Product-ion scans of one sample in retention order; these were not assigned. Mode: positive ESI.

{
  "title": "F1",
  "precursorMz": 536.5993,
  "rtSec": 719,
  "Mz": [131.0808, 158.9579, 180.8885, 184.8884, 197.9979, 226.9489, 240.1872, 240.2674, 254.2815, 270.3148, 282.2626, 284.2960, 284.3341, 285.2975, 340.3546, 451.8142, 455.8041, 475.7864, 477.9597, 480.2687, 490.8163, 492.5597, 500.4094, 510.3606, 516.4734, 518.5680, 521.5728, 533.3153, 533.4437, 533.8265, 534.3414, 534.4882, 534.5515, 534.5917],
  "rel": [347, 380, 331, 479, 339, 413, 331, 372, 603, 231, 347, 1000, 322, 273, 322, 463, 314, 298, 339, 347, 314, 537, 355, 289, 512, 314, 579, 215, 298, 248, 380, 355, 479, 827]
}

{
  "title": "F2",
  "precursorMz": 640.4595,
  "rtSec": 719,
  "Mz": [145.0574, 158.9679, 226.9519, 301.1715, 336.9445, 347.2595, 352.8117, 362.9477, 503.0086, 520.5732, 559.5551, 575.5295, 592.5569, 606.8674, 606.9213, 638.2061, 638.4726, 638.6744],
  "rel": [714, 619, 857, 571, 619, 714, 841, 667, 778, 635, 635, 603, 1000, 555, 587, 619, 571, 857]
}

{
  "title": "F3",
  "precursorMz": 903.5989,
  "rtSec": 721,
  "Mz": [158.9611, 226.9493, 273.1616, 294.9352, 362.9249, 430.9175, 459.2208, 460.2115, 492.2510, 493.2628, 498.9031, 515.2450, 516.2399, 520.2467, 548.2745, 566.8991, 575.2625, 576.2748, 577.2726, 584.2244, 591.2598, 593.2832, 634.8755, 635.8893, 636.2974, 660.2971, 661.3045, 662.3009, 702.8589, 770.8577, 838.8486, 871.5384, 886.5628, 900.5385, 901.5555, 901.6943],
  "rel": [111, 1000, 90, 184, 415, 478, 126, 85, 85, 88, 412, 393, 121, 129, 90, 177, 471, 262, 175, 97, 128, 105, 369, 92, 112, 168, 692, 294, 270, 303, 111, 131, 95, 88, 107, 119]
}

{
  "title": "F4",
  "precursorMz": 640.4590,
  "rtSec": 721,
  "Mz": [73.9947, 178.9957, 216.9376, 226.9521, 234.9965, 297.2675, 316.3175, 400.1834, 405.0437, 430.9128, 445.3564, 464.5144, 507.3081, 554.4542, 570.3466, 593.3959, 599.5110, 602.5120, 636.1819, 636.5257, 636.6812, 638.3123, 638.3997],
  "rel": [564, 654, 449, 1000, 449, 526, 462, 551, 449, 513, 500, 538, 680, 475, 628, 475, 551, 526, 449, 410, 449, 667, 398]
}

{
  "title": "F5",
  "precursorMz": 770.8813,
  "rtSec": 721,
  "Mz": [107.1363, 134.9257, 149.8550, 158.9634, 226.9497, 229.0964, 235.1280, 263.1688, 287.3180, 292.9627, 311.2441, 362.9246, 364.9263, 417.0038, 430.9145, 431.9504, 434.9049, 441.2914, 473.0641, 491.2491, 494.5746, 498.9031, 499.9381, 566.8927, 573.7551, 634.8759, 635.7954, 635.8506, 641.7061, 698.5400, 702.5543, 702.8392, 704.8622, 725.4012, 736.4810, 742.6299],
  "rel": [68, 68, 58, 117, 1000, 117, 71, 59, 55, 59, 68, 245, 59, 58, 346, 68, 86, 61, 71, 53, 58, 182, 96, 223, 68, 104, 53, 64, 67, 59, 64, 86, 55, 58, 80, 58]
}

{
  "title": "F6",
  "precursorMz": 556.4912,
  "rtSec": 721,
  "Mz": [226.9475, 282.3087, 293.3069, 318.9425, 330.8493, 352.8868, 422.8690, 430.9001, 452.4198, 491.3726, 509.5676, 553.3206, 553.4446, 553.6016, 554.3734, 554.5548, 554.5995, 554.8692],
  "rel": [457, 630, 457, 494, 518, 457, 432, 469, 506, 568, 518, 432, 691, 481, 1000, 827, 420, 938]
}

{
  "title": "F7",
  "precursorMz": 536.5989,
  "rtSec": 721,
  "Mz": [123.1161, 159.9659, 226.9512, 243.2077, 255.2773, 256.2852, 258.2614, 260.2348, 270.3191, 278.2431, 282.2930, 284.3315, 285.3493, 296.3006, 334.9493, 345.1230, 419.2341, 451.7892, 472.0000, 489.8648, 492.5464, 493.5722, 494.5323, 497.3957, 498.8128, 503.3127, 505.2122, 516.4742, 519.2395, 533.3348, 533.4649, 533.8232, 534.4293, 534.4894, 534.5781, 534.6548],
  "rel": [244, 300, 656, 244, 325, 269, 244, 438, 500, 406, 250, 475, 331, 287, 250, 250, 256, 244, 269, 281, 369, 250, 256, 375, 256, 256, 269, 1000, 356, 306, 250, 306, 244, 512, 556, 275]
}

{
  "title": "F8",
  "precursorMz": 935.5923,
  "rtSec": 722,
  "Mz": [226.9507, 362.9273, 430.9160, 448.2270, 465.2300, 475.2484, 476.2585, 477.2539, 480.2515, 493.2593, 494.2227, 498.8990, 503.2462, 504.2506, 507.2723, 520.2523, 534.2614, 535.2683, 536.2703, 538.2542, 551.2288, 551.2612, 552.2314, 566.8873, 579.2593, 580.2665, 581.2679, 607.2569, 620.2686, 625.2617, 634.8817, 638.2748, 667.2761, 702.8571, 770.8530, 831.5344],
  "rel": [649, 271, 312, 206, 351, 186, 230, 215, 217, 184, 182, 217, 356, 473, 271, 195, 859, 390, 193, 226, 247, 295, 479, 200, 1000, 492, 215, 347, 302, 375, 308, 401, 252, 267, 221, 197]
}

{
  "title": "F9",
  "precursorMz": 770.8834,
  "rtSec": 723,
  "Mz": [54.9932, 90.9714, 158.9626, 164.0777, 187.0408, 226.9519, 227.9590, 255.1552, 265.9658, 294.9726, 324.9851, 326.8788, 332.9673, 352.2102, 362.9266, 420.8820, 430.9118, 453.8898, 473.0944, 494.5497, 495.0854, 498.8996, 532.4155, 566.8919, 568.8975, 597.4024, 605.3780, 629.8318, 632.5972, 634.8701, 652.3630, 702.8644, 704.8930, 705.5908, 723.4777, 768.5873],
  "rel": [103, 70, 234, 91, 79, 1000, 104, 70, 83, 97, 83, 79, 75, 70, 141, 75, 395, 72, 79, 182, 72, 312, 97, 220, 87, 72, 73, 72, 85, 207, 72, 101, 72, 81, 85, 97]
}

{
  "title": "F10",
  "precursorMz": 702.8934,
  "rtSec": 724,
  "Mz": [158.9610, 163.1124, 191.0990, 226.9497, 247.0459, 270.9743, 279.1840, 282.3088, 289.0977, 295.9401, 304.2321, 305.2154, 362.9253, 366.9050, 389.2643, 408.3138, 415.2891, 420.8156, 430.9117, 431.9072, 452.5074, 469.9080, 494.5440, 497.3908, 498.7802, 498.9003, 522.5995, 561.3917, 564.3903, 565.4973, 566.8837, 566.9987, 596.4915, 662.4105, 699.5905, 700.6733],
  "rel": [559, 100, 94, 1000, 67, 73, 77, 73, 77, 69, 83, 81, 505, 71, 83, 92, 84, 81, 812, 69, 71, 81, 71, 67, 94, 388, 71, 67, 88, 67, 138, 69, 67, 138, 111, 113]
}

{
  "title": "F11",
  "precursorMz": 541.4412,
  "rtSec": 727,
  "Mz": [120.0785, 129.9872, 167.9914, 255.2952, 336.9378, 362.9290, 412.9047, 457.3781, 492.5533, 494.5145, 502.5067, 522.5966, 537.5688, 538.5092, 538.5789, 538.6254, 539.1514, 539.4368, 539.5767],
  "rel": [639, 625, 500, 722, 333, 500, 694, 597, 944, 569, 389, 611, 458, 542, 917, 1000, 555, 542, 403]
}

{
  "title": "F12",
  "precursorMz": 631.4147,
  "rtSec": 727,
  "Mz": [90.9758, 121.0554, 151.0757, 158.9628, 215.1822, 216.9200, 221.1727, 226.9512, 227.9711, 261.1466, 262.1462, 292.9593, 294.9315, 310.3212, 346.3109, 357.2486, 362.9244, 363.9270, 374.2935, 376.2290, 376.3255, 426.1374, 429.4348, 430.9130, 432.3186, 475.3268, 488.8741, 493.1257, 498.9398, 563.4003, 564.5011, 566.8862, 598.3955, 616.5676, 628.6089, 629.4026],
  "rel": [64, 61, 56, 275, 64, 63, 59, 1000, 64, 71, 60, 56, 134, 59, 70, 57, 567, 61, 59, 64, 60, 56, 71, 546, 74, 95, 70, 63, 68, 152, 103, 66, 88, 66, 59, 68]
}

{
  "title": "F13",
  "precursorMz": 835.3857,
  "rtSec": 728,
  "Mz": [158.9629, 159.9684, 218.9225, 226.9508, 226.9894, 227.9532, 243.9492, 294.9348, 313.1713, 327.0049, 329.2294, 337.1093, 356.8913, 362.9270, 420.8985, 430.9149, 480.3083, 497.9374, 564.3942, 566.0623, 566.8871, 567.8875, 632.4012, 634.8705, 662.8367, 694.8467, 699.2188, 699.3875, 700.6511, 702.8665, 767.3781, 770.8590, 793.5765, 807.4805, 819.8403, 831.6164],
  "rel": [247, 88, 82, 1000, 88, 88, 58, 72, 96, 78, 76, 84, 76, 347, 80, 438, 70, 80, 108, 88, 333, 76, 92, 267, 72, 74, 94, 66, 72, 271, 60, 106, 82, 92, 114, 72]
}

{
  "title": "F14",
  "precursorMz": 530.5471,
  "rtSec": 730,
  "Mz": [116.8435, 158.9628, 165.8098, 177.1116, 186.9853, 188.9856, 226.9495, 261.9158, 294.9450, 305.2840, 362.9290, 363.9247, 371.2131, 375.3123, 397.0099, 430.9091, 463.2598, 465.2161, 469.7982, 485.3424, 488.8124, 488.9415, 495.4901, 498.9140, 523.0712, 527.4395, 527.8481, 528.4947, 528.5456],
  "rel": [83, 93, 60, 115, 60, 60, 1000, 72, 63, 63, 237, 72, 65, 73, 65, 104, 63, 62, 65, 58, 82, 60, 63, 57, 90, 65, 68, 62, 179]
}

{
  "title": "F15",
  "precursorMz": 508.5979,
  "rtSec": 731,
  "Mz": [145.9019, 155.1758, 156.1293, 182.9796, 226.9493, 236.2358, 252.2887, 256.2612, 270.3158, 271.3226, 282.3184, 284.2928, 285.2926, 286.3069, 298.3099, 298.9157, 327.3454, 338.3372, 340.3570, 371.1625, 422.2943, 426.7684, 469.0016, 471.1118, 474.3054, 478.6979, 491.5380, 492.4794, 493.4758, 503.0112, 505.3402, 505.5240, 506.0003, 506.5570],
  "rel": [251, 461, 239, 227, 455, 281, 281, 437, 401, 245, 239, 1000, 311, 299, 269, 227, 239, 251, 263, 461, 245, 311, 281, 341, 269, 275, 245, 413, 407, 251, 263, 359, 251, 682]
}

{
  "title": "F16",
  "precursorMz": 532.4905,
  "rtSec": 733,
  "Mz": [156.9837, 158.9685, 205.1067, 226.9485, 227.9493, 231.7817, 233.7920, 240.2421, 242.9243, 258.9775, 280.2758, 284.2920, 291.8012, 301.2157, 318.7770, 325.8064, 362.9244, 390.2977, 463.3553, 506.1459, 507.2885, 528.3711, 529.5495, 529.8270, 530.4606, 530.5261, 530.5969],
  "rel": [43, 52, 34, 167, 42, 41, 38, 36, 32, 43, 33, 62, 33, 35, 33, 34, 40, 38, 33, 35, 32, 38, 35, 43, 48, 1000, 33]
}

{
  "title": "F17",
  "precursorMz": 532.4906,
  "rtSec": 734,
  "Mz": [226.9499, 338.3401, 529.8165, 530.5235],
  "rel": [58, 33, 33, 1000]
}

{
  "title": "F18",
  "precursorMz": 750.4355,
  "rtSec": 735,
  "Mz": [158.9589, 200.9487, 226.9503, 227.9488, 241.1680, 268.3132, 271.9738, 313.1625, 315.0568, 362.9359, 430.9164, 465.2113, 477.3658, 491.3081, 494.5585, 496.5943, 530.9810, 532.4698, 538.5847, 593.0533, 635.7015, 695.3487, 697.4161, 702.8805, 708.9802, 709.3767, 709.4944, 710.3798, 711.3736, 712.3791, 746.5468, 746.8484, 747.4066, 747.5779, 747.8628, 748.8494],
  "rel": [81, 76, 138, 70, 68, 78, 75, 75, 81, 70, 111, 73, 68, 90, 126, 71, 70, 95, 76, 68, 68, 75, 66, 86, 66, 1000, 96, 386, 398, 214, 70, 138, 71, 123, 70, 68]
}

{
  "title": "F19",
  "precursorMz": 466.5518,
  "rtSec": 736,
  "Mz": [158.9602, 160.9633, 172.1119, 186.9608, 214.2475, 226.9474, 242.2793, 243.2960, 244.2811, 265.9609, 270.8882, 279.8419, 282.3232, 286.3318, 294.9367, 298.3063, 299.1457, 312.3492, 349.1666, 356.6597, 357.1523, 362.9352, 381.4371, 429.0280, 450.3406, 455.9503, 464.3000, 464.5215],
  "rel": [715, 277, 263, 285, 299, 606, 540, 263, 270, 365, 270, 328, 358, 292, 380, 255, 277, 387, 255, 321, 350, 467, 358, 277, 270, 358, 241, 1000]
}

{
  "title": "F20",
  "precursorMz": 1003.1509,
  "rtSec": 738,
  "Mz": [158.9601, 226.9520, 278.0777, 320.8783, 362.9229, 363.0564, 363.9215, 377.9441, 402.3912, 430.9083, 431.9178, 453.8592, 456.8492, 492.2188, 494.5639, 495.5689, 496.5779, 521.2856, 530.5377, 547.1284, 634.8686, 659.1354, 676.7533, 695.8474, 702.8579, 707.3245, 714.6856, 725.3563, 726.4290, 770.8497, 782.7342, 836.4716, 838.8162, 906.8142, 923.8496, 964.7593],
  "rel": [55, 240, 62, 66, 212, 70, 58, 63, 62, 111, 56, 59, 52, 62, 1000, 392, 82, 63, 94, 65, 138, 54, 52, 55, 176, 62, 58, 134, 68, 62, 62, 55, 73, 62, 54, 54]
}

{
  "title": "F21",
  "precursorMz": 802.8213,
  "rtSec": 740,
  "Mz": [111.0403, 158.9627, 175.1791, 193.1633, 226.9491, 247.1249, 263.1236, 297.0652, 362.7775, 362.9257, 365.9308, 387.2537, 399.2762, 415.7895, 430.9178, 430.9706, 487.8098, 498.9002, 500.9088, 509.3949, 522.6033, 537.2307, 566.8833, 578.9684, 585.5627, 634.8760, 668.6144, 770.8374, 799.4720, 799.5576, 800.0772, 800.5540, 800.6791],
  "rel": [85, 158, 94, 94, 1000, 85, 87, 85, 98, 332, 89, 103, 114, 87, 263, 101, 98, 304, 94, 87, 55, 82, 82, 105, 85, 82, 87, 121, 60, 117, 89, 124, 60]
}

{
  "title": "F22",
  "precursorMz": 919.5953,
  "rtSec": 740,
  "Mz": [226.9493, 362.9211, 476.2523, 477.2311, 477.2617, 478.2652, 491.2449, 492.2538, 498.8841, 503.2424, 505.2526, 506.2592, 507.2640, 518.2257, 519.2703, 520.2432, 520.2802, 531.2313, 534.2598, 535.2635, 536.2384, 536.2719, 537.2388, 559.2364, 563.2579, 564.2676, 578.2901, 591.2599, 604.2638, 605.2749, 609.2645, 622.2715, 719.3344, 901.5385, 902.5443, 917.5730],
  "rel": [1000, 270, 240, 276, 479, 217, 396, 354, 209, 306, 240, 619, 362, 234, 203, 256, 209, 242, 267, 524, 281, 298, 220, 237, 850, 440, 914, 346, 552, 449, 401, 602, 251, 368, 432, 245]
}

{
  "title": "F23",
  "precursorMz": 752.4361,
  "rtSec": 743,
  "Mz": [213.0029, 226.9433, 242.9271, 275.0156, 284.9229, 310.2112, 322.1447, 331.1520, 353.1919, 394.3777, 409.3475, 411.7390, 422.8426, 430.9106, 439.1471, 488.8235, 495.5643, 523.2360, 548.3012, 604.1911, 653.3135, 686.4545, 693.3545, 694.3558, 709.3809, 710.3771, 711.2670, 711.3764, 712.3853, 713.3853, 719.5613, 734.4589, 749.5034, 749.6034, 750.4816, 750.5994],
  "rel": [85, 183, 75, 79, 91, 87, 91, 156, 91, 87, 96, 81, 73, 77, 83, 73, 67, 73, 75, 73, 62, 98, 87, 96, 1000, 511, 85, 509, 110, 94, 83, 75, 108, 89, 69, 79]
}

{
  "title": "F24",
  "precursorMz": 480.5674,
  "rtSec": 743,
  "Mz": [158.9826, 226.2547, 226.9467, 254.2745, 256.3130, 313.3394, 320.2478, 423.2606, 465.5221, 472.8982, 478.4895, 478.5340],
  "rel": [763, 695, 763, 644, 796, 745, 559, 610, 627, 898, 1000, 475]
}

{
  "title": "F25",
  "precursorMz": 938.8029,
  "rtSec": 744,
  "Mz": [226.9489, 362.9227, 430.9019, 466.5255, 482.2124, 498.1987, 499.2131, 514.2274, 527.2407, 537.2214, 538.2238, 540.2050, 541.2493, 543.1985, 550.2309, 553.2239, 556.2405, 557.2153, 558.2189, 569.2397, 571.2274, 572.2410, 584.2390, 585.2501, 606.2385, 627.2574, 643.2469, 644.2612, 645.2585, 665.2548, 673.2606, 741.3360, 770.8583, 865.5235, 882.5272, 923.5375],
  "rel": [1000, 222, 207, 151, 171, 244, 149, 219, 292, 219, 191, 186, 149, 217, 169, 252, 310, 325, 315, 171, 219, 189, 156, 312, 151, 370, 260, 242, 227, 202, 199, 164, 191, 154, 179, 300]
}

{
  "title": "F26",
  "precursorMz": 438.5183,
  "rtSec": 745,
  "Mz": [145.0072, 146.9792, 168.9782, 219.0976, 301.1734, 352.3933, 371.1531, 436.2091, 436.4403],
  "rel": [834, 857, 929, 881, 881, 834, 1000, 857, 976]
}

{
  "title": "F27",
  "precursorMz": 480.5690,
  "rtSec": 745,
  "Mz": [158.9605, 229.2350, 242.2870, 256.2628, 257.2579, 283.3138, 438.4669, 441.2912, 478.2167, 478.2820, 478.4922],
  "rel": [689, 754, 443, 639, 574, 574, 426, 672, 623, 721, 1000]
}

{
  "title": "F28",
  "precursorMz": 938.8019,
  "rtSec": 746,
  "Mz": [158.9636, 226.9510, 362.9233, 430.9139, 492.2066, 499.2065, 500.1960, 509.2309, 511.2516, 514.2296, 515.2478, 522.5946, 527.2377, 537.2180, 540.2187, 557.2127, 558.2291, 559.2319, 566.8882, 567.2358, 569.2606, 571.2371, 584.2264, 585.2451, 586.2517, 594.2258, 595.2239, 613.2352, 627.2506, 628.2624, 634.8762, 643.2503, 644.2649, 770.8486, 923.5268, 935.5591],
  "rel": [316, 1000, 517, 183, 172, 371, 175, 180, 194, 244, 154, 178, 260, 164, 223, 417, 565, 257, 255, 191, 154, 279, 167, 581, 297, 231, 172, 281, 194, 154, 159, 323, 358, 199, 316, 178]
}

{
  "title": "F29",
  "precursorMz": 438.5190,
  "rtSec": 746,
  "Mz": [158.1490, 158.9635, 216.9206, 220.0420, 235.1711, 264.7054, 270.2784, 286.3041, 301.1709, 363.1686, 371.1599, 374.0211, 411.0031],
  "rel": [568, 500, 622, 581, 541, 635, 635, 473, 514, 689, 1000, 595, 486]
}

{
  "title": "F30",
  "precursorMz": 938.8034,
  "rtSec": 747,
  "Mz": [158.9638, 226.9476, 362.9236, 430.9134, 498.2157, 499.2088, 499.2378, 503.2392, 514.2311, 522.2438, 537.2213, 538.2219, 540.2055, 543.2020, 551.2375, 554.2280, 557.2153, 558.2211, 559.2252, 567.2374, 571.2302, 581.2230, 585.2468, 586.2540, 595.2233, 599.2704, 613.2429, 644.2627, 665.2632, 673.2686, 770.8505, 923.5340, 924.5365, 935.5728, 936.5699, 936.7672],
  "rel": [417, 1000, 577, 433, 469, 686, 536, 474, 789, 443, 500, 330, 598, 345, 387, 526, 954, 855, 371, 500, 371, 366, 680, 381, 376, 376, 351, 598, 366, 464, 397, 830, 351, 340, 335, 371]
}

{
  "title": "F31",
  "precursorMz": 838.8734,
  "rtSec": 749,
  "Mz": [89.9997, 158.9614, 176.9740, 200.9514, 226.9482, 227.9509, 294.9325, 344.2194, 348.1300, 349.2189, 350.3022, 362.9201, 363.9249, 373.1486, 413.2462, 430.9131, 431.9017, 447.3470, 482.7340, 498.9063, 511.4559, 547.3921, 560.1788, 566.8852, 568.8956, 634.8697, 638.4645, 702.8615, 703.4580, 703.8610, 704.8724, 746.8460, 770.8378, 771.8610, 824.6927, 835.5655],
  "rel": [61, 98, 58, 46, 1000, 73, 52, 62, 54, 52, 40, 167, 40, 46, 45, 164, 65, 52, 43, 76, 51, 43, 48, 214, 52, 258, 41, 220, 43, 119, 83, 44, 144, 41, 56, 47]
}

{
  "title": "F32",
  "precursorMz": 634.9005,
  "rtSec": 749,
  "Mz": [128.1413, 158.9608, 226.9480, 227.9571, 228.9505, 268.9688, 284.2578, 294.9356, 320.2109, 340.3566, 362.2259, 362.9220, 363.9247, 363.9743, 430.9116, 431.9128, 432.9123, 482.5241, 484.2702, 498.9012, 499.8984, 500.8969, 510.5359, 536.5541, 566.8818, 567.9075, 569.3788, 591.3628, 622.6064, 632.5200, 632.5912, 632.9142],
  "rel": [83, 562, 837, 113, 77, 88, 75, 81, 85, 122, 83, 1000, 126, 94, 611, 92, 90, 77, 109, 308, 160, 98, 70, 94, 73, 79, 92, 96, 77, 88, 70, 90]
}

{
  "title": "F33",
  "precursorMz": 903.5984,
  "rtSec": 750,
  "Mz": [158.9633, 226.9480, 227.9563, 294.9386, 362.9231, 383.0601, 412.1262, 430.9147, 487.1741, 492.2559, 494.5682, 498.8988, 520.2412, 531.2423, 541.2253, 546.2776, 547.2584, 548.2772, 566.8762, 575.2659, 591.2660, 595.2947, 607.2078, 607.2836, 614.2267, 634.8795, 635.2747, 635.8735, 661.2949, 702.8542, 750.4949, 769.8661, 770.8466, 830.5274, 838.8334, 898.5471],
  "rel": [217, 1000, 136, 71, 348, 77, 75, 157, 73, 78, 174, 77, 131, 73, 77, 80, 140, 82, 243, 122, 95, 88, 77, 73, 69, 372, 82, 82, 204, 148, 71, 71, 202, 71, 103, 73]
}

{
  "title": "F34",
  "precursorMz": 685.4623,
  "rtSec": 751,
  "Mz": [158.9700, 192.1428, 226.9623, 273.1894, 311.9340, 352.8478, 362.9327, 389.1782, 430.9294, 467.1655, 532.3304, 576.6555, 586.5147, 594.6215, 608.9087, 619.3055, 626.0603, 640.8030, 641.7708, 654.4792, 655.5643, 663.4309, 666.6492, 668.0581, 670.5607, 675.7145, 678.9710, 681.2048, 681.4523, 681.5062, 681.9531, 682.5740, 683.4454, 683.5660, 683.9297, 685.4627],
  "rel": [17, 9, 72, 10, 11, 11, 25, 13, 17, 10, 10, 11, 10, 10, 10, 12, 16, 10, 10, 12, 9, 10, 14, 9, 10, 10, 10, 11, 11, 9, 10, 10, 14, 11, 10, 1000]
}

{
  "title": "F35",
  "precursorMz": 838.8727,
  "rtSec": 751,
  "Mz": [91.9820, 111.9883, 158.9676, 176.1486, 179.1570, 226.9582, 227.9604, 243.9529, 263.1755, 264.1386, 294.9494, 347.2767, 361.9614, 362.9426, 364.9325, 430.9270, 431.9349, 442.8942, 452.3735, 472.9257, 498.9175, 499.9170, 522.6131, 564.5599, 566.9128, 567.9118, 634.9063, 636.9083, 651.8900, 694.6055, 702.8937, 703.8965, 706.6560, 770.8842, 771.8898, 772.9100],
  "rel": [52, 52, 157, 58, 58, 1000, 53, 57, 56, 54, 145, 48, 56, 219, 54, 313, 57, 54, 49, 54, 100, 50, 49, 66, 561, 138, 231, 49, 50, 56, 571, 114, 57, 124, 66, 58]
}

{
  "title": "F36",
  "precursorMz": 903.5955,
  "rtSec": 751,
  "Mz": [144.1033, 226.9578, 227.9620, 266.2650, 294.9476, 318.2938, 320.8770, 362.9368, 430.9345, 460.2373, 492.2628, 505.2448, 519.2570, 520.2742, 533.2768, 538.2664, 539.2458, 556.8869, 560.2833, 566.9078, 575.2552, 606.3058, 608.2872, 625.2516, 634.8953, 635.9048, 661.3375, 702.8910, 703.8967, 770.8824, 771.8671, 885.5552, 900.7366, 901.5781, 901.7286, 903.6005],
  "rel": [97, 1000, 88, 103, 185, 97, 82, 168, 231, 103, 129, 84, 91, 95, 119, 86, 82, 88, 103, 319, 101, 136, 93, 93, 216, 106, 93, 211, 93, 284, 95, 86, 103, 97, 134, 248]
}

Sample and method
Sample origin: Cyanobacteria
Mass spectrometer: maXis
Preparation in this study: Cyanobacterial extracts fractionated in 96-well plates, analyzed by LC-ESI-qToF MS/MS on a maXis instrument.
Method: LC-ESI-qToF MS/MS, maXis
Dataset: Cyanobacteria
